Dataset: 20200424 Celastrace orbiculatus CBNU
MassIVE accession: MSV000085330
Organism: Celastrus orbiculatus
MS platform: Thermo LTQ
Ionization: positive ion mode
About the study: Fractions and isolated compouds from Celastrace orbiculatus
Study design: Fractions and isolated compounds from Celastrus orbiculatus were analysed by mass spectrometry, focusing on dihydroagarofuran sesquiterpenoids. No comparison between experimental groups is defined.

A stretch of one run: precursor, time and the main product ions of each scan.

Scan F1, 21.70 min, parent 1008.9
309.1 <79>
331.1 <50>
343.4 <59>
389.5 <107>
391.2 <79>
405.4 <107>
411.2 <69>
413.3 <63>
443.8 <54>
449.3 <439>
451.5 <84>
463.6 <76>
469.4 <103>
487.5 <57>
497.4 <67>
511.6 <56>
514.0 <93>
531.5 <57>
567.2 <55>
595.5 <108>
603.8 <169>
621.5 <655>
639.6 <724>
655.6 <57>
657.6 <684>
727.6 <582>
738.6 <57>
752.5 <53>
879.6 <79>
923.6 <511>
941.7 <999>
948.0 <73>
948.9 <86>
959.4 <77>
960.1 <190>
992.0 <100>

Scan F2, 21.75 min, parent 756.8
407.5 <47>
429.6 <48>
447.4 <138>
461.6 <42>
463.4 <127>
653.6 <118>
671.5 <999>
689.5 <719>
707.7 <108>

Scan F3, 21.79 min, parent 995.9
389.4 <92>
406.0 <47>
432.4 <44>
443.4 <78>
444.5 <44>
449.3 <246>
450.4 <163>
452.4 <100>
473.8 <53>
497.1 <77>
515.4 <79>
516.4 <50>
531.8 <55>
561.7 <57>
578.6 <129>
580.8 <50>
602.4 <47>
611.4 <57>
621.6 <134>
622.5 <359>
623.1 <91>
639.7 <99>
640.7 <342>
641.8 <79>
657.7 <139>
658.6 <630>
696.8 <46>
711.7 <46>
713.9 <217>
714.7 <257>
892.5 <91>
910.7 <722>
927.3 <43>
928.7 <999>
946.9 <202>
977.8 <67>

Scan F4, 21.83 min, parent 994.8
331.3 <82>
413.4 <47>
429.5 <86>
431.4 <101>
449.5 <510>
451.7 <154>
497.3 <56>
517.6 <41>
531.3 <76>
595.7 <40>
603.7 <122>
613.4 <41>
621.5 <284>
639.5 <696>
653.7 <63>
657.6 <999>
671.6 <97>
713.6 <303>
891.8 <60>
909.8 <505>
927.8 <992>
945.9 <56>

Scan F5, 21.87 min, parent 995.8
331.3 <42>
370.5 <77>
373.4 <60>
429.5 <80>
430.5 <61>
431.4 <60>
433.7 <46>
449.3 <333>
450.4 <338>
481.5 <76>
493.7 <56>
506.7 <53>
514.5 <95>
515.2 <46>
516.5 <51>
555.7 <74>
562.6 <67>
614.5 <54>
621.6 <125>
622.7 <302>
639.6 <288>
640.6 <999>
657.7 <421>
658.6 <452>
691.0 <69>
713.6 <223>
714.7 <372>
732.1 <77>
892.8 <64>
910.8 <783>
928.1 <81>
928.8 <845>
946.5 <62>

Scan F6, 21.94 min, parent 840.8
523.6 <65>
535.5 <53>
537.7 <306>
549.6 <190>
551.7 <999>
563.5 <104>
565.6 <113>

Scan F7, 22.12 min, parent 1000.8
951.2 <63>
952.1 <58>
957.0 <159>
957.9 <94>
982.9 <999>
984.0 <290>

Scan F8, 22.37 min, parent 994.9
309.3 <62>
331.3 <81>
357.3 <60>
413.3 <136>
425.1 <52>
429.3 <79>
443.4 <85>
445.6 <44>
449.3 <400>
469.3 <84>
513.4 <125>
515.6 <123>
531.5 <92>
595.7 <44>
621.6 <517>
639.6 <817>
657.5 <926>
671.8 <87>
690.1 <55>
711.8 <106>
713.7 <528>
731.9 <43>
752.8 <70>
858.0 <51>
909.7 <568>
927.8 <999>
946.1 <50>

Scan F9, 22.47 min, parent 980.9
317.3 <45>
389.2 <52>
407.2 <50>
413.4 <85>
425.3 <44>
443.2 <59>
449.4 <426>
481.2 <40>
503.3 <51>
511.5 <43>
531.1 <113>
533.5 <71>
587.5 <65>
595.6 <58>
603.5 <66>
621.6 <448>
639.6 <605>
643.8 <57>
657.6 <999>
671.8 <48>
699.6 <317>
878.0 <85>
895.7 <839>
913.8 <625>
931.7 <92>

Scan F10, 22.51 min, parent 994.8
369.4 <107>
371.6 <46>
387.3 <48>
405.4 <43>
411.6 <125>
425.4 <70>
449.3 <450>
451.4 <91>
473.2 <107>
481.5 <85>
497.6 <44>
517.0 <43>
579.6 <47>
621.6 <464>
639.7 <999>
657.4 <861>
671.7 <88>
689.8 <63>
693.7 <44>
713.6 <291>
739.7 <87>
909.7 <776>
927.7 <938>

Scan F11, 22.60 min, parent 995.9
331.4 <44>
342.6 <51>
349.5 <41>
365.1 <87>
405.4 <46>
431.6 <45>
443.8 <51>
449.3 <183>
450.4 <138>
451.6 <42>
514.4 <69>
531.7 <61>
532.6 <51>
596.4 <44>
621.8 <85>
622.6 <173>
639.5 <238>
640.5 <583>
654.5 <44>
657.7 <324>
658.6 <464>
672.5 <71>
711.8 <129>
713.5 <118>
714.5 <234>
732.7 <80>
789.7 <55>
910.6 <602>
927.6 <114>
928.9 <999>
942.7 <47>
946.6 <110>
953.3 <67>
978.9 <43>

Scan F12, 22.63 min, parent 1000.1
729.6 <97>
949.7 <53>
956.0 <127>
957.1 <65>
981.9 <999>
983.0 <556>

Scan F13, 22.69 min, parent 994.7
387.3 <47>
393.4 <40>
405.2 <43>
429.3 <71>
431.5 <64>
449.4 <508>
451.3 <100>
469.3 <52>
481.6 <42>
515.4 <133>
531.4 <92>
585.4 <50>
595.4 <65>
603.4 <86>
621.6 <287>
639.7 <535>
657.5 <999>
713.6 <534>
909.8 <403>
927.6 <992>
945.7 <130>

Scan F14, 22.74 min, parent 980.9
387.2 <69>
389.4 <78>
411.5 <55>
421.6 <65>
429.3 <49>
431.6 <188>
449.3 <324>
531.4 <51>
535.7 <88>
577.7 <46>
603.5 <54>
621.6 <231>
639.5 <999>
657.6 <681>
687.6 <70>
699.7 <718>
717.7 <109>
852.4 <337>
857.9 <102>
895.7 <381>
913.8 <699>
932.2 <81>
963.7 <66>

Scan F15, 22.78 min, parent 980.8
331.7 <49>
369.3 <117>
405.5 <93>
417.6 <65>
429.6 <71>
431.3 <41>
432.8 <59>
443.5 <104>
449.4 <909>
451.6 <62>
513.5 <107>
515.6 <40>
531.5 <43>
567.5 <45>
577.8 <53>
595.6 <118>
603.6 <65>
621.7 <391>
639.6 <999>
645.4 <93>
657.5 <715>
673.7 <46>
699.5 <612>
877.7 <98>
895.7 <610>
913.7 <941>
931.6 <65>

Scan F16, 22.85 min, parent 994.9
321.3 <46>
369.4 <65>
389.5 <49>
391.4 <80>
429.3 <88>
431.4 <51>
443.4 <46>
449.5 <522>
475.3 <49>
505.6 <51>
513.8 <69>
515.4 <81>
517.3 <41>
533.1 <67>
559.5 <82>
579.6 <62>
595.5 <81>
597.4 <42>
601.3 <78>
603.6 <132>
621.7 <366>
623.8 <44>
639.6 <557>
657.7 <999>
659.8 <80>
689.7 <72>
713.6 <385>
909.9 <919>
927.6 <699>
928.4 <68>
945.8 <121>

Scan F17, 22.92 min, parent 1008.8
317.3 <57>
331.5 <119>
345.1 <92>
357.3 <41>
369.4 <72>
373.1 <55>
381.3 <69>
399.4 <59>
403.2 <45>
429.6 <69>
443.5 <97>
449.5 <357>
469.4 <109>
531.4 <128>
545.3 <91>
577.8 <91>
591.2 <70>
603.5 <254>
615.5 <115>
621.7 <569>
635.7 <75>
639.6 <909>
653.8 <62>
657.4 <759>
658.3 <40>
659.0 <60>
659.7 <57>
671.4 <54>
727.6 <398>
728.2 <81>
766.7 <47>
905.9 <133>
923.8 <999>
941.5 <763>
959.8 <51>

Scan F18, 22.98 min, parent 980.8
331.4 <56>
393.6 <72>
395.1 <61>
405.4 <42>
413.7 <51>
425.7 <73>
429.4 <92>
431.4 <97>
443.3 <177>
449.4 <539>
493.4 <50>
497.6 <107>
513.7 <44>
515.6 <229>
587.8 <231>
595.6 <45>
621.5 <562>
639.5 <793>
645.8 <47>
653.3 <51>
657.4 <866>
667.4 <76>
693.5 <50>
698.9 <43>
699.7 <225>
895.8 <577>
913.6 <999>
914.4 <119>
932.0 <94>

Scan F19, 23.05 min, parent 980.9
281.5 <58>
369.4 <67>
389.4 <64>
413.4 <113>
426.6 <55>
429.4 <67>
431.3 <64>
443.5 <54>
449.2 <353>
477.6 <44>
569.3 <44>
579.6 <60>
595.5 <43>
603.6 <78>
621.5 <508>
639.6 <963>
657.6 <999>
689.7 <61>
699.4 <189>
717.7 <44>
751.8 <58>
859.9 <58>
877.5 <42>
895.9 <665>
913.9 <670>
931.8 <116>

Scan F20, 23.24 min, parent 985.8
739.8 <45>
935.8 <78>
942.0 <179>
967.8 <999>
968.9 <431>

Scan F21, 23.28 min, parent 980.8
305.3 <82>
341.4 <41>
389.3 <57>
405.3 <48>
425.5 <53>
429.3 <80>
431.4 <119>
433.4 <102>
449.3 <430>
467.6 <84>
485.3 <63>
513.7 <52>
515.6 <70>
585.6 <88>
587.5 <47>
603.7 <99>
613.5 <44>
621.5 <404>
639.6 <729>
657.0 <53>
657.7 <762>
699.6 <594>
895.8 <999>
913.5 <787>
932.0 <77>
937.9 <61>
980.7 <43>

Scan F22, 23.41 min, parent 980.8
429.3 <87>
431.5 <64>
449.4 <530>
497.7 <50>
513.7 <45>
577.6 <41>
603.5 <82>
621.6 <329>
639.6 <620>
657.6 <333>
699.7 <395>
895.6 <376>
913.7 <999>
931.8 <97>

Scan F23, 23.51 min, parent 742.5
449.3 <244>
461.5 <110>
621.6 <46>
639.6 <152>
657.6 <999>
675.5 <519>

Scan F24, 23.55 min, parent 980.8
305.2 <45>
331.2 <80>
389.3 <46>
395.3 <53>
405.3 <47>
425.3 <58>
429.5 <59>
431.4 <87>
449.3 <511>
515.4 <93>
621.5 <365>
639.6 <693>
657.6 <999>
685.6 <75>
699.5 <383>
895.7 <495>
913.6 <767>
931.8 <103>

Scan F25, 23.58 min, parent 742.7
449.4 <343>
461.3 <230>
531.3 <52>
639.6 <215>
657.5 <999>
658.6 <43>
675.5 <735>
693.6 <66>

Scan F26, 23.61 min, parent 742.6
449.3 <282>
461.4 <137>
513.5 <45>
531.2 <65>
621.6 <52>
639.6 <168>
657.5 <999>
675.5 <620>

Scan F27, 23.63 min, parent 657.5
215.2 <50>
245.3 <42>
265.2 <78>
331.4 <50>
345.1 <40>
387.3 <90>
405.3 <76>
425.3 <131>
435.5 <40>
443.4 <89>
449.2 <66>
451.5 <47>
453.3 <47>
469.4 <107>
487.4 <54>
493.4 <41>
497.4 <230>
515.7 <41>
577.5 <52>
595.7 <149>
603.6 <109>
613.7 <129>
621.6 <411>
639.6 <999>

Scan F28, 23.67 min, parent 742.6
449.4 <317>
461.4 <175>
621.5 <64>
639.6 <184>
657.5 <999>
675.5 <660>

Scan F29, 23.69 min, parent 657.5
263.2 <57>
387.4 <68>
389.2 <40>
425.5 <70>
429.6 <100>
441.4 <50>
443.4 <72>
449.5 <90>
451.5 <45>
469.4 <41>
479.5 <79>
487.5 <40>
497.5 <53>
515.4 <43>
545.7 <52>
577.6 <48>
595.6 <98>
603.5 <41>
613.8 <150>
621.5 <356>
639.6 <999>

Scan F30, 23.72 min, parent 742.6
449.3 <312>
461.4 <151>
621.5 <64>
639.6 <175>
657.5 <999>
675.6 <687>

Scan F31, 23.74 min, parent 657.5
239.2 <42>
265.2 <49>
295.3 <49>
327.2 <45>
387.4 <71>
425.4 <60>
429.5 <74>
443.4 <100>
449.4 <80>
451.4 <53>
453.4 <68>
469.4 <96>
479.6 <45>
495.5 <42>
497.5 <226>
513.3 <49>
515.4 <103>
577.5 <57>
585.5 <57>
595.6 <115>
603.6 <64>
621.6 <404>
639.5 <999>

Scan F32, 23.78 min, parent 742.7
449.3 <307>
461.4 <159>
639.5 <219>
657.5 <999>
658.6 <52>
675.5 <650>

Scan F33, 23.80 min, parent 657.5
247.3 <43>
265.1 <68>
331.2 <41>
387.5 <57>
425.4 <50>
429.4 <85>
443.5 <90>
449.4 <150>
451.6 <48>
469.5 <68>
479.5 <46>
487.6 <61>
497.3 <117>
515.5 <53>
577.4 <78>
595.7 <147>
603.6 <59>
613.7 <133>
621.6 <317>
639.6 <999>

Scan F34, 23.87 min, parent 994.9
331.3 <54>
425.4 <60>
429.4 <74>
431.3 <71>
443.5 <42>
449.4 <500>
515.4 <91>
531.4 <73>
595.6 <62>
601.5 <48>
603.6 <96>
621.6 <429>
639.6 <925>
657.5 <896>
713.6 <408>
891.7 <55>
909.7 <749>
927.7 <999>
945.7 <108>

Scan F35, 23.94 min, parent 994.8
429.5 <80>
431.4 <45>
443.5 <53>
449.4 <497>
513.4 <50>
515.4 <47>
531.3 <74>
577.6 <42>
595.5 <48>
601.4 <45>
603.5 <57>
621.6 <400>
639.6 <812>
657.6 <999>
713.7 <407>
909.7 <613>
927.7 <858>
945.8 <99>

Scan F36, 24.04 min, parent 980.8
429.4 <75>
431.5 <70>
443.5 <69>
449.3 <549>
513.5 <46>
515.4 <81>
531.4 <69>
595.6 <56>
603.5 <60>
621.6 <422>
639.6 <914>
657.5 <999>
699.6 <484>
877.7 <49>
895.7 <681>
913.7 <948>
931.7 <121>

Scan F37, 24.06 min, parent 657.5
329.2 <44>
331.2 <58>
389.4 <69>
429.3 <56>
443.5 <115>
449.4 <75>
577.5 <43>
595.6 <60>
621.5 <144>
639.6 <999>

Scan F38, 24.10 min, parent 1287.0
639.5 <48>
685.6 <44>
941.8 <60>
959.6 <162>
977.7 <87>
1201.8 <999>
1219.8 <108>
1268.2 <44>
1269.0 <232>
1286.9 <560>
